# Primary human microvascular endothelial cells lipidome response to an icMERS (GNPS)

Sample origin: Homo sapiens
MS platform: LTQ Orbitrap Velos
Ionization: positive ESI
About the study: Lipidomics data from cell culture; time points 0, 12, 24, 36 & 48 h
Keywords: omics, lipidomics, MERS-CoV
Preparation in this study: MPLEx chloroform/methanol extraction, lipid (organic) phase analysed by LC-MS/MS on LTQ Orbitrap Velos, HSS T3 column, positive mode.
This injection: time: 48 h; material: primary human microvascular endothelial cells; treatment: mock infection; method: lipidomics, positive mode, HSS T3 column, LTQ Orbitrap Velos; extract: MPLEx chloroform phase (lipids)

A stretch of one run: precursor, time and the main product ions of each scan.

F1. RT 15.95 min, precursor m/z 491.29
# m/z;int
305.0928;170
307.1086;53
319.1082;75
361.1553;842
363.1705;117
363.2731;123
378.2567;83
379.2677;708
417.2176;999
473.2791;74

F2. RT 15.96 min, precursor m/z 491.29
# m/z;int
363.1646;64
378.3631;25
379.2916;289
417.2269;179
419.3444;20
433.3195;25
435.2078;178
455.4384;41
473.2999;999
474.3419;33

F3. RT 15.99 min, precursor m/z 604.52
# m/z;int
353.3835;53
380.2421;127
465.3770;188
492.4452;999
493.5175;92
546.4191;32
569.4163;39
586.5298;53
587.3986;348
604.5217;253

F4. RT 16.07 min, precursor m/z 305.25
# m/z;int
123.1066;243
127.0729;159
137.1761;59
149.0903;66
165.1265;148
183.1390;628
221.1476;63
247.2193;53
269.1593;101
287.2468;999

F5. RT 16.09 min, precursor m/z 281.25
# m/z;int
109.1452;78
123.1155;115
137.1538;76
205.1414;91
206.0705;85
207.1948;221
223.2633;189
245.2330;318
263.2614;999
264.3062;104

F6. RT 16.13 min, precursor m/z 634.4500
# m/z;int
121.0644;220
131.0699;74
133.0856;999
147.0802;130
165.0907;275
177.1117;238
209.1166;110
247.2051;551
273.2204;88
291.2312;864

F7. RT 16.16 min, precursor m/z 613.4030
# m/z;int
198.2518;126
216.0713;297
298.1491;807
399.2679;602
416.2160;269
481.3658;999
538.3917;178
595.4115;147
596.4092;155
597.2969;112

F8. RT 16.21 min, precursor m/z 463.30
# m/z;int
209.2454;112
255.0464;214
376.3094;109
403.4000;179
405.3328;421
417.3000;104
427.3437;161
445.3637;999
446.2884;228
454.6536;553

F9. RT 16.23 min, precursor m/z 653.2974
# m/z;int
369.2568;29
541.2234;154
546.9374;23
579.3093;77
597.3167;999
598.3078;64
635.3932;125

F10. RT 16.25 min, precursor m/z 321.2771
# m/z;int
149.0917;101
151.0617;124
209.1360;268
237.1781;127
263.2284;117
265.1312;127
275.2259;102
285.3265;121
303.2521;999
321.2784;835

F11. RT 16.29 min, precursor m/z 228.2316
# m/z;int
109.1395;39
111.1234;23
155.1584;28
165.2024;25
175.1812;359
210.2125;320
211.1699;999

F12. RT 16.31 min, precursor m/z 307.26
# m/z;int
123.0663;89
165.1259;89
181.1774;105
205.1190;82
223.1544;95
249.2015;165
251.2227;166
261.1901;94
271.3170;157
289.2575;999

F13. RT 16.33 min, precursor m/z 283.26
# m/z;int
99.1037;68
109.1410;77
123.1080;126
137.1389;98
151.1226;100
177.2217;67
191.2355;70
227.0877;333
247.2259;521
265.2720;999

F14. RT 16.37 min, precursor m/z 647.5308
# m/z;int
396.3483;50
508.4260;607
509.4384;60
526.4991;67
534.7123;76
535.4401;999
536.5005;82
600.6071;327
629.5536;184
630.5814;63

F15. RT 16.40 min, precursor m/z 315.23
# m/z;int
117.0500;434
133.1722;186
149.0812;210
209.2662;152
231.1925;193
259.1719;336
269.1692;162
287.2363;173
297.2485;999
298.2384;490

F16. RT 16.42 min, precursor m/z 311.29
# m/z;int
95.1034;244
109.0993;456
123.1254;345
137.1194;245
151.1275;999
191.2010;249
233.2119;255
255.1665;282
275.2596;807
293.2366;785

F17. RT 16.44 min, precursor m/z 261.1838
# m/z;int
135.0885;172
149.1118;347
177.2214;639
191.1494;556
201.1573;136
203.2014;204
205.1984;313
217.2259;153
233.1211;134
243.2064;999

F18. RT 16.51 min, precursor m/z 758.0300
# m/z;int
339.9467;961
503.2360;233
645.3204;701
646.4130;578
655.6702;255
700.5533;336
722.5168;797
739.5310;289
740.6368;999
741.4595;771

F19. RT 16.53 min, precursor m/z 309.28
# m/z;int
109.1442;129
123.1210;79
151.1004;107
165.1402;69
233.2788;56
253.2378;110
273.2574;248
277.2735;84
291.2314;999
292.3600;81

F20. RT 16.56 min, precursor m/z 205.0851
# m/z;int
119.0703;21
135.1446;606
145.1793;29
149.0524;999
161.1591;25
163.1157;351
177.1556;271
187.1737;148

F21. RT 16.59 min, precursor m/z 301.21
# m/z;int
140.1186;174
149.0840;226
173.1372;283
189.0427;201
201.1866;143
217.1111;999
243.1245;160
245.2122;301
255.1870;641
283.2651;730

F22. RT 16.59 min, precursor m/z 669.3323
# m/z;int
369.1815;58
469.1122;59
523.1638;236
525.1771;263
541.1750;150
579.2253;999
581.2405;446
597.2360;930
635.2881;541
653.2970;431

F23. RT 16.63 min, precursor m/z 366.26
# m/z;int
296.9900;254
306.0948;73
308.2580;127
320.3456;70
321.1801;72
330.2955;166
331.2211;87
334.3004;92
348.2851;999
349.3424;498

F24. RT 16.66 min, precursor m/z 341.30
# m/z;int
135.1031;84
151.1134;66
163.1525;70
201.1408;86
219.1378;999
285.2482;126
299.2751;87
313.3576;46
323.2526;472
324.3008;71

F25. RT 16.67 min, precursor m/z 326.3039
# m/z;int
284.2941;169
298.3094;705
326.3046;999

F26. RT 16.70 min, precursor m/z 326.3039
# m/z;int
183.0626;282
256.1778;55
270.2883;49
281.3166;38
284.2728;172
291.3318;92
298.3142;999
299.3267;37
308.2612;349
309.2691;365

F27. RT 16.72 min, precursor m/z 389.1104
# m/z;int
123.1173;128
263.1310;299
277.2585;98
331.2993;103
333.1788;207
343.2948;113
344.2278;119
353.3839;95
371.3123;999
372.3415;218

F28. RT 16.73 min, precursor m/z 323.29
# m/z;int
109.0874;63
165.1816;50
191.1758;56
249.2993;55
263.1949;55
265.2232;70
267.1795;141
277.1731;48
287.2445;200
305.2632;999

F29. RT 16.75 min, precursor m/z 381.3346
# m/z;int
109.1446;33
151.1189;59
193.1733;40
221.2231;32
239.1884;24
325.1461;28
335.3168;35
345.3066;139
363.3450;999
364.3777;36

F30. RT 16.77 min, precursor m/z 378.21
# m/z;int
99.0803;71
141.0778;75
228.2152;318
266.1934;68
318.2948;86
333.3658;115
342.3038;73
346.2407;102
360.3212;999
361.3820;389

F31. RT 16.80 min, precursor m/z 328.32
# m/z;int
169.1465;48
214.2727;21
253.0394;37
268.3036;22
272.1677;34
282.2332;30
283.2454;26
292.3471;23
310.3535;999
311.2744;293

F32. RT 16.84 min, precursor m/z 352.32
# m/z;int
95.0850;305
109.1008;304
121.1010;71
123.1166;221
137.1321;107
141.1271;75
142.1587;245
317.2831;195
335.2935;999
352.3214;302

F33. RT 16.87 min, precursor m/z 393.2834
# m/z;int
263.2560;26
271.1780;31
309.2250;21
335.1960;26
337.1751;36
347.2856;22
357.3672;30
375.3101;428
376.2841;999

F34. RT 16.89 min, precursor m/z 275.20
# m/z;int
107.1347;173
135.1475;133
149.0579;249
177.2097;207
191.1485;999
201.2558;111
205.0945;537
217.2538;119
219.1005;332
257.2054;932

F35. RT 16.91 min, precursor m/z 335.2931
# m/z;int
198.1436;42
212.2032;36
226.2409;40
238.1811;29
240.2152;52
266.3249;36
280.3217;31
301.2550;384
318.3704;115
319.3093;999

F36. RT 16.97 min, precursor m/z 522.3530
# m/z;int
184.0527;373
410.3195;24
477.3993;53
504.3497;999
505.4092;54

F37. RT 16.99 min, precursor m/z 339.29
# m/z;int
151.1295;35
165.1597;28
217.2010;74
275.3102;39
281.2229;36
283.1191;312
293.2786;187
303.3090;67
321.2901;999
322.3692;60

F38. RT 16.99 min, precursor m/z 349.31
# m/z;int
95.0850;56
109.1009;176
111.1165;70
123.1164;138
125.0957;59
137.1324;85
149.1324;68
151.1479;106
331.2994;62
349.3078;999

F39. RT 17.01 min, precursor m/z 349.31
# m/z;int
109.1176;169
122.9943;188
137.0958;98
149.1456;141
151.1945;94
191.2169;152
291.3057;186
293.1953;128
313.3171;101
331.2619;999

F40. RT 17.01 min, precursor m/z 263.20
# m/z;int
123.1165;79
135.0802;178
149.0958;90
151.0750;136
161.0958;86
165.0907;130
175.1113;188
179.1063;88
189.1271;70
263.2000;999

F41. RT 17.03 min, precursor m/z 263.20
# m/z;int
135.1586;143
149.1382;143
161.1843;114
165.1074;120
175.1233;247
177.1814;104
179.1375;134
189.2094;144
207.1899;102
245.2161;999

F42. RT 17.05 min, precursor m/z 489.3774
# m/z;int
105.0464;327
119.0167;303
229.0410;305
265.0787;258
293.0879;802
369.1693;724
377.2650;576
383.1363;999
471.3564;370
489.3799;925

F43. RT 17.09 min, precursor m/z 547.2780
# m/z;int
183.9894;21
349.2707;73
403.2913;21
435.4206;146
461.3706;271
487.4088;22
489.4015;37
528.3821;37
529.4109;504
530.3989;999

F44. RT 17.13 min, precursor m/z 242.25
# m/z;int
81.0992;81
169.1191;108
172.2225;73
189.1845;305
200.2210;109
206.2442;200
207.2169;999
214.1446;89
224.1787;945
225.1411;888

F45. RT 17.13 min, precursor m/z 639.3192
# m/z;int
181.0257;162
313.1192;123
369.1815;999
377.0904;125
433.1528;234
527.1955;88
555.2627;108
583.2610;231
611.3245;843
639.3198;448

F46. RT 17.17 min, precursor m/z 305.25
# m/z;int
123.0898;80
137.1103;42
149.1513;44
165.1664;42
183.1765;41
221.1577;40
231.1521;42
247.2523;42
269.2106;94
287.2211;999

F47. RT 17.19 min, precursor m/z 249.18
# m/z;int
123.1142;301
137.1598;156
149.1330;187
151.1521;364
165.1770;319
175.1608;280
179.1595;334
193.1252;381
221.2442;150
231.1787;999

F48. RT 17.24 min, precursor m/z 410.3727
# m/z;int
250.2188;165
288.2014;65
350.3346;275
352.3642;278
364.2868;91
365.2996;163
369.2608;69
374.3734;89
392.3892;999
393.2789;411

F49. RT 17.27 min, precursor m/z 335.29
# m/z;int
109.1210;94
123.1160;102
195.1479;104
209.2018;82
235.2899;82
251.2229;85
265.2860;77
279.2555;102
299.3168;194
317.3053;999

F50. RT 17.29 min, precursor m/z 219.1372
# m/z;int
135.0801;104
145.0645;33
147.0801;37
149.0594;123
149.0957;38
173.0957;150
190.0985;37
191.1062;151
201.1269;93
219.1374;999

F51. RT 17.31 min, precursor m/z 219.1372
# m/z;int
97.1204;92
119.0470;148
135.1352;551
149.1021;584
161.1376;121
163.1167;327
175.1948;109
177.1817;277
191.1153;178
201.0977;999

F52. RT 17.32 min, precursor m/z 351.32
# m/z;int
123.0863;59
149.0537;59
151.0676;103
191.1851;74
295.2383;94
305.2186;58
315.2413;154
333.2816;999
334.3120;104
335.2899;156

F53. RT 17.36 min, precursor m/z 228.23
# m/z;int
151.1784;32
170.1485;26
175.1872;351
193.1750;856
200.1887;21
210.1711;199
211.1715;999

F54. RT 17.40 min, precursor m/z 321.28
# m/z;int
123.1408;89
149.1733;104
151.1914;79
209.1511;316
237.1810;83
263.2142;131
265.1845;110
275.2242;81
285.2687;112
303.2567;999

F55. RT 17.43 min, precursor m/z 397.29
# m/z;int
271.1425;999
275.1596;100
291.2299;44
309.3070;46
337.3633;63
341.2053;46
351.2702;98
355.2203;276
379.2851;421
397.2924;181

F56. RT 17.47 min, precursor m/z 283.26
# m/z;int
109.1064;68
123.1188;106
137.1488;101
163.1268;50
165.1050;73
181.0811;54
207.2152;64
227.2269;90
247.2515;431
265.2638;999

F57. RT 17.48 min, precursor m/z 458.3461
# m/z;int
103.0385;182
121.0644;652
133.0856;792
147.0801;136
165.0907;894
177.1118;153
209.1167;362
247.2052;335
291.2311;465
315.1794;999

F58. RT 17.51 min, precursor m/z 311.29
# m/z;int
95.1245;241
109.1110;410
123.1319;355
137.1059;272
151.1464;999
165.1843;468
191.1924;279
233.2342;229
275.2752;824
293.2649;722

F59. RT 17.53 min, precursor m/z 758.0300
# m/z;int
255.2697;119
281.2427;206
339.9955;384
503.1157;114
646.5884;234
700.2214;132
722.6375;759
739.7952;234
740.6204;999
741.6852;194

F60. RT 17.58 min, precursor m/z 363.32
# m/z;int
123.1580;69
177.0755;79
191.2070;94
195.0981;239
303.2997;69
307.0387;311
321.3503;68
327.2977;102
345.2998;999
346.3910;110
